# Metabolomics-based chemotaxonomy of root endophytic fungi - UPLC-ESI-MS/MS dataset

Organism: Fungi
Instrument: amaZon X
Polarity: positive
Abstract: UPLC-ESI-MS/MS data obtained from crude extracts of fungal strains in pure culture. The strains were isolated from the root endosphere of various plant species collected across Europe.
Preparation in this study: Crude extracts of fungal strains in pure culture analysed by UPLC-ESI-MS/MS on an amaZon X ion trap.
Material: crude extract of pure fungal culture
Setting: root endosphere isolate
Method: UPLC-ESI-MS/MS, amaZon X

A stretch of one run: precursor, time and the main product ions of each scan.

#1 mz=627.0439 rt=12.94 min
[350.2721] 112
[368.2467] 999
[369.2319] 201

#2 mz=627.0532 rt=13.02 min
[350.2545] 141
[351.2409] 55
[368.2363] 999
[369.2466] 270

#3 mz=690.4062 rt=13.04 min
[232.0420] 329
[336.0052] 606
[350.0146] 999
[351.0276] 256
[417.1341] 367
[463.0663] 233
[477.0986] 181
[563.2307] 857
[564.2443] 242
[577.2260] 441
[578.2709] 170
[579.1926] 230
[611.2444] 259
[671.3901] 209

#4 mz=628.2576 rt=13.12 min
[296.1959] 999
[297.2138] 153
[314.1945] 688
[315.1538] 97
[368.2572] 221
[369.2499] 49
[592.5116] 93
[593.5309] 71
[610.5716] 280
[611.5406] 113

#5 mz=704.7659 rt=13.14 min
[210.0829] 40
[231.9902] 173
[233.0408] 42
[250.0405] 41
[350.0242] 999
[351.0419] 190
[368.0150] 134
[477.1633] 219
[577.2631] 831
[578.2583] 205
[579.2351] 42
[684.5898] 62
[685.5358] 52
[686.6804] 55

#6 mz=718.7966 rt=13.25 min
[232.0095] 105
[233.0065] 48
[246.0792] 138
[350.0594] 309
[351.1028] 75
[364.0044] 787
[364.9984] 186
[382.0881] 69
[477.1215] 63
[491.1240] 178
[575.4092] 64
[591.2799] 999
[592.2717] 223
[593.2513] 48

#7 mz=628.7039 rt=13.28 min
[296.2233] 343
[297.3214] 52
[314.2260] 222
[350.2964] 41
[368.2633] 999
[369.2345] 212
[592.5067] 65
[610.5201] 87

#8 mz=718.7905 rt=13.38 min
[231.9842] 117
[246.0229] 103
[350.0546] 425
[351.0632] 76
[364.0487] 852
[365.0274] 145
[382.0455] 90
[477.1401] 104
[491.1270] 160
[492.1953] 49
[575.4448] 237
[576.4482] 83
[591.2684] 999
[592.2802] 237

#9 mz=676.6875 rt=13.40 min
[218.0107] 163
[232.0228] 135
[336.0234] 999
[337.0167] 277
[350.0224] 638
[351.0166] 154
[354.0030] 135
[449.1057] 185
[463.0865] 312
[464.1514] 78
[549.1819] 489
[550.2698] 110
[563.2113] 947
[564.1962] 223

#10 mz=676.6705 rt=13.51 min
[217.9704] 155
[232.0209] 86
[336.0033] 999
[337.0197] 111
[350.0457] 495
[351.0192] 88
[354.0069] 95
[449.0205] 128
[463.1032] 335
[464.0601] 43
[549.1909] 422
[550.2188] 105
[563.2020] 875
[564.2448] 250

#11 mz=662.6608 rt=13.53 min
[217.9954] 149
[236.0448] 48
[296.2315] 54
[332.2299] 43
[336.0160] 999
[337.0063] 207
[353.9658] 99
[368.2374] 124
[449.0613] 250
[450.0670] 74
[549.2113] 859
[550.2228] 245
[551.1971] 67

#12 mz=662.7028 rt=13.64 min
[217.9869] 135
[336.0043] 999
[336.9799] 165
[338.0994] 43
[354.0219] 54
[366.1013] 77
[368.1816] 63
[449.0398] 254
[450.0744] 40
[549.2157] 841
[550.1992] 144
[551.2081] 61
[642.4070] 65
[643.4032] 98

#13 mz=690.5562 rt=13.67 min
[232.0350] 217
[335.9790] 546
[336.9752] 72
[350.0310] 884
[350.9970] 165
[353.9943] 80
[368.0208] 114
[463.0919] 261
[477.1760] 146
[563.2273] 999
[564.2852] 203
[577.2872] 609
[578.2554] 150
[670.5103] 83

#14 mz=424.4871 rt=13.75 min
[296.1975] 119
[350.1629] 102
[351.1914] 53
[360.2658] 41
[396.2354] 56
[406.1667] 999
[407.1573] 249

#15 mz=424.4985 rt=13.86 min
[128.0404] 65
[151.9595] 49
[296.2418] 148
[297.1779] 110
[321.0847] 53
[323.8666] 64
[335.0529] 86
[363.2403] 49
[378.2610] 132
[396.1350] 67
[397.1782] 73
[404.3495] 105
[406.2220] 999
[407.2663] 244

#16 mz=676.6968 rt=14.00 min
[217.9962] 119
[232.0011] 125
[335.9796] 999
[337.0088] 163
[350.0004] 572
[353.9905] 116
[449.0540] 100
[450.0707] 59
[463.0807] 257
[549.1948] 474
[550.1741] 93
[563.2051] 966
[564.2036] 228
[565.3453] 51

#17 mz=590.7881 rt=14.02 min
[294.1883] 300
[295.2492] 78
[296.2313] 153
[297.2696] 94
[312.1812] 999
[313.2135] 119
[338.2038] 374
[339.2509] 87
[562.5991] 46
[570.4456] 51
[572.5470] 395
[573.5726] 114
[574.5946] 48

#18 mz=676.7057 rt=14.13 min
[217.9995] 162
[231.8895] 59
[232.0906] 59
[336.0194] 981
[337.0013] 164
[350.0385] 599
[350.9930] 115
[354.0361] 90
[449.0693] 146
[463.0916] 227
[549.1901] 588
[550.1942] 119
[563.2087] 999
[564.2508] 248

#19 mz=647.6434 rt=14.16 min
[418.9792] 118
[435.0282] 124
[463.1668] 166
[490.2130] 95
[513.2010] 226
[514.2709] 65
[535.2067] 76
[568.2969] 73
[577.3088] 57
[603.3033] 57
[627.4280] 89
[628.4257] 113
[629.4450] 102
[645.4411] 999

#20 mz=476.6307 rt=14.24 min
[164.9996] 287
[179.9969] 280
[180.9887] 51
[189.0080] 171
[206.0122] 51
[282.2397] 151
[294.1912] 231
[296.1746] 337
[426.1929] 84
[441.2479] 999
[442.1964] 304
[443.2136] 46
[458.2320] 802
[459.2801] 271

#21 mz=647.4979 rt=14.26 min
[206.0219] 106
[206.9652] 180
[223.1033] 97
[247.0275] 117
[321.8974] 97
[367.0842] 151
[368.1780] 123
[463.0969] 236
[549.3907] 127
[603.2732] 186
[611.1486] 122
[629.3993] 501
[630.4786] 224
[645.3984] 999

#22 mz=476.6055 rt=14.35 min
[164.9964] 259
[180.0441] 308
[181.0156] 71
[189.0175] 234
[206.0119] 75
[282.1940] 139
[283.2551] 81
[294.1860] 273
[296.2070] 248
[426.1915] 106
[441.1684] 941
[442.2047] 370
[458.2577] 999
[459.2188] 184

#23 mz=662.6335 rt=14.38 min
[217.9683] 178
[236.0145] 49
[335.9987] 999
[337.0172] 168
[337.9562] 55
[353.9795] 90
[449.0712] 293
[450.0600] 93
[549.2098] 978
[550.2014] 185

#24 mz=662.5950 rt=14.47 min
[218.0049] 195
[236.0413] 51
[336.0103] 999
[336.9967] 150
[354.0907] 149
[449.0655] 347
[450.0566] 51
[489.1729] 40
[549.1941] 909
[550.1941] 255
[551.2076] 79

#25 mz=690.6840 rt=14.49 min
[217.9756] 90
[232.0163] 155
[250.0378] 58
[335.9820] 484
[336.9475] 123
[350.0193] 999
[351.0249] 123
[368.0397] 90
[463.0510] 240
[477.1121] 117
[563.2457] 618
[564.2233] 251
[577.2219] 391
[643.2774] 65

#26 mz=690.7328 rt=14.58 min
[217.9621] 55
[232.0011] 203
[336.0242] 382
[350.0357] 999
[351.0641] 156
[463.0964] 268
[464.0949] 92
[477.1805] 73
[479.0369] 55
[495.1764] 67
[563.2535] 779
[564.2178] 131
[577.2433] 369
[578.0798] 59

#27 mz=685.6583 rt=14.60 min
[196.0777] 121
[210.0960] 56
[370.9489] 42
[527.1947] 50
[640.2998] 679
[641.3433] 167
[668.3549] 999
[669.3515] 413
[683.4166] 69

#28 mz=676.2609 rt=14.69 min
[335.9922] 999
[336.9870] 151
[350.0134] 617
[351.0552] 180
[388.9953] 312
[418.9428] 192
[449.0243] 219
[463.1205] 270
[541.2598] 356
[542.2136] 127
[549.1592] 555
[563.2092] 923
[564.1488] 172
[657.3230] 149

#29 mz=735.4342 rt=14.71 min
[385.1096] 183
[397.0826] 47
[501.2109] 469
[502.1702] 194
[517.1015] 45
[518.2873] 45
[519.1893] 266
[520.1949] 164
[653.3884] 553
[654.3162] 999
[655.2497] 56
[656.2961] 47

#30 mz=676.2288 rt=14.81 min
[218.0165] 112
[231.9601] 98
[336.0179] 999
[337.0120] 143
[350.0261] 427
[350.9752] 81
[368.0267] 92
[449.0446] 148
[463.0979] 278
[549.2068] 277
[550.1965] 175
[563.2004] 845
[564.1724] 111
[657.3118] 55

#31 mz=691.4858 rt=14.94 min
[231.9962] 92
[335.9985] 447
[350.0031] 863
[351.0077] 143
[353.9528] 92
[367.9849] 81
[463.0467] 164
[464.1725] 55
[477.0896] 241
[495.2090] 64
[563.2212] 999
[564.2311] 238
[577.2516] 579
[578.2452] 180

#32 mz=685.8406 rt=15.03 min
[196.0345] 136
[374.3658] 48
[460.2094] 40
[482.8349] 73
[612.1782] 52
[630.3345] 52
[640.2167] 517
[641.2082] 95
[663.5220] 41
[665.5842] 41
[668.3296] 999
[669.2137] 228
[669.4911] 61

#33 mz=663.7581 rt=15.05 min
[336.0490] 49
[495.1561] 326
[496.1342] 146
[549.2644] 55
[551.2242] 923
[552.2057] 340
[607.3004] 999
[608.2967] 272

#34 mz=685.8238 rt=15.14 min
[196.0771] 49
[528.2921] 48
[591.3368] 52
[640.3323] 430
[641.2547] 160
[667.4807] 64
[668.3209] 999
[669.3873] 505

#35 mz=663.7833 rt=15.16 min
[336.0417] 137
[495.1494] 286
[496.1364] 188
[549.2615] 152
[550.2482] 61
[551.2424] 889
[552.1663] 219
[607.3150] 999
[608.2712] 277

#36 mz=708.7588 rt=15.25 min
[551.2119] 82
[607.3623] 453
[608.3120] 196
[663.3981] 999
[664.3605] 428

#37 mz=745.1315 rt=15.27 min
[607.4514] 117
[609.3397] 63
[663.3575] 999
[664.3447] 597
[665.4465] 110
[675.3943] 64

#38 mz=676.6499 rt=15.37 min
[218.0000] 71
[231.9610] 88
[336.0003] 999
[337.0449] 126
[349.9944] 446
[350.9659] 83
[354.0753] 73
[449.0778] 133
[463.1056] 215
[549.1461] 292
[550.1410] 64
[563.1971] 802
[564.2514] 187
[565.2361] 58

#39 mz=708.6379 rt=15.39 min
[551.2921] 44
[552.2344] 62
[607.3038] 514
[608.2930] 191
[663.3889] 999
[664.3972] 407

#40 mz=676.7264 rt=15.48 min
[217.9052] 54
[231.9472] 148
[335.9879] 999
[336.8398] 49
[349.9995] 325
[350.9510] 90
[354.0474] 100
[435.1164] 47
[449.0030] 112
[463.0924] 227
[549.1602] 343
[550.1283] 92
[563.2180] 927
[564.2242] 225

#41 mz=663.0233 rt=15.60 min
[218.0335] 107
[235.9778] 42
[336.0078] 987
[337.0262] 269
[353.9734] 88
[354.9929] 40
[449.0308] 359
[450.0315] 90
[495.0549] 142
[549.1810] 999
[550.1721] 283
[551.1908] 408
[607.2688] 161
[643.2431] 45

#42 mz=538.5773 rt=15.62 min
[365.1780] 42
[366.1055] 63
[384.2115] 999
[385.2960] 296
[396.9286] 46
[423.0539] 50
[477.1411] 55
[492.2095] 42
[493.5854] 73
[494.1638] 47
[519.1183] 223
[519.2683] 78
[520.2679] 180
[521.3654] 46

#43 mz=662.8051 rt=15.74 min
[217.9653] 114
[336.0104] 999
[337.0497] 182
[338.0201] 48
[353.9794] 141
[355.0185] 54
[449.0607] 285
[450.0745] 57
[495.0852] 107
[549.2114] 783
[550.1636] 232
[551.1528] 190
[607.2411] 63

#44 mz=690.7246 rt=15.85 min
[232.0838] 194
[336.0244] 382
[337.0117] 86
[350.0482] 999
[351.0521] 157
[353.9626] 72
[364.0843] 76
[369.0420] 69
[463.0722] 189
[477.2158] 78
[563.2286] 931
[564.1654] 162
[577.2384] 437
[578.3043] 87

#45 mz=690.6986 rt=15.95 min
[217.9845] 69
[231.9627] 112
[250.0285] 102
[336.0141] 326
[337.0797] 119
[350.0245] 940
[350.9792] 214
[369.1042] 97
[463.0391] 307
[477.1779] 163
[563.2168] 999
[564.2302] 129
[565.0945] 126
[577.2393] 549

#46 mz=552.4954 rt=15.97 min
[209.9615] 134
[228.9102] 999
[255.9525] 703
[256.8959] 473
[257.8963] 376
[297.8658] 121
[311.9062] 179
[353.0226] 134
[392.9904] 136
[471.7738] 202
[508.3037] 123
[514.2411] 134
[532.4446] 151
[535.2121] 287

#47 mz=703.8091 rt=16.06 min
[242.8917] 74
[263.0109] 165
[284.8874] 85
[350.0153] 223
[418.9168] 363
[419.9932] 168
[420.9870] 68
[503.0957] 80
[569.3002] 999
[570.4296] 188
[577.3152] 111
[578.0789] 83
[656.2714] 137
[684.3610] 118

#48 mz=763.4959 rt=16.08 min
[561.2535] 61
[681.3932] 999
[682.3474] 488
[683.3230] 111

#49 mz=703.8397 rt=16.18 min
[262.9713] 130
[337.0843] 86
[350.0542] 999
[367.9643] 95
[369.1298] 87
[419.9883] 157
[424.0219] 89
[477.1688] 85
[503.2016] 161
[569.3724] 372
[577.1785] 418
[656.3908] 128
[685.4709] 124
[701.6135] 115

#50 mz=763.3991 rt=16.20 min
[210.1469] 81
[295.9280] 63
[500.2715] 63
[507.1786] 60
[643.5244] 68
[654.4678] 113
[663.4917] 68
[664.1514] 89
[671.2408] 67
[681.4992] 96
[682.4131] 999
[683.4362] 152
[708.3657] 70
[744.2405] 89

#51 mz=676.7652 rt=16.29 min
[218.0266] 97
[335.9794] 979
[336.9260] 101
[350.0354] 400
[351.0241] 120
[354.0647] 96
[449.0529] 119
[463.0795] 167
[549.1820] 345
[549.3262] 54
[550.1450] 97
[563.2291] 999
[564.2421] 194
[657.4059] 67

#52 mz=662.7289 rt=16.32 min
[217.9995] 128
[335.9930] 801
[336.9854] 186
[353.9973] 134
[449.0482] 243
[450.0885] 118
[495.0899] 47
[549.1682] 999
[550.1880] 205
[551.2466] 125
[607.2045] 40

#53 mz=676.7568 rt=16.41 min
[217.9941] 111
[231.8945] 116
[335.9821] 926
[337.0311] 167
[338.0022] 89
[349.9943] 551
[351.0543] 99
[353.9866] 90
[449.0778] 115
[463.0473] 295
[549.2014] 520
[563.2273] 999
[564.2124] 248
[657.3290] 84

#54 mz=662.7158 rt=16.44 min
[217.9702] 169
[335.9905] 989
[337.0040] 105
[353.9602] 174
[449.0687] 280
[450.1198] 65
[495.0956] 71
[549.1905] 999
[550.2840] 166
[551.1700] 149
[607.2796] 73

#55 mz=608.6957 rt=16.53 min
[227.1467] 424
[228.0096] 323
[255.0532] 377
[283.0529] 534
[296.1475] 399
[444.3036] 510
[459.2094] 286
[526.2150] 343
[538.6165] 343
[551.2708] 473
[578.4282] 544
[588.4723] 655
[590.4398] 999
[606.2950] 415

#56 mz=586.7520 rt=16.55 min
[474.1601] 816
[475.1360] 310
[530.2427] 999
[531.2716] 217

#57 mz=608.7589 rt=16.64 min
[284.9868] 838
[292.0847] 611
[314.0619] 585
[354.8200] 439
[476.1747] 668
[495.0790] 999
[551.1466] 540
[567.3964] 437
[571.2742] 963
[588.2870] 664
[588.5603] 411
[590.2405] 705
[591.3116] 973
[606.3396] 775

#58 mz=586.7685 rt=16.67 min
[296.1204] 52
[359.9596] 50
[371.0923] 295
[424.3655] 66
[474.1880] 617
[475.0917] 168
[479.1788] 64
[490.2095] 67
[530.2644] 999
[531.3170] 223
[556.0220] 55
[567.1957] 168
[569.4478] 105
[584.1782] 112

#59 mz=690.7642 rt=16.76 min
[231.9124] 118
[336.0109] 253
[350.0355] 999
[350.9886] 56
[462.9878] 76
[477.1156] 111
[563.2374] 389
[564.2321] 225
[565.1960] 69
[571.2266] 65
[577.2328] 295
[578.2443] 83
[623.3149] 117
[671.4601] 102

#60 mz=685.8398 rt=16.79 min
[196.0453] 79
[527.3034] 49
[528.1594] 54
[639.6899] 75
[640.2791] 719
[641.3660] 194
[666.6722] 48
[667.5139] 64
[668.0132] 187
[668.3567] 999
[669.4246] 454
[683.4461] 43
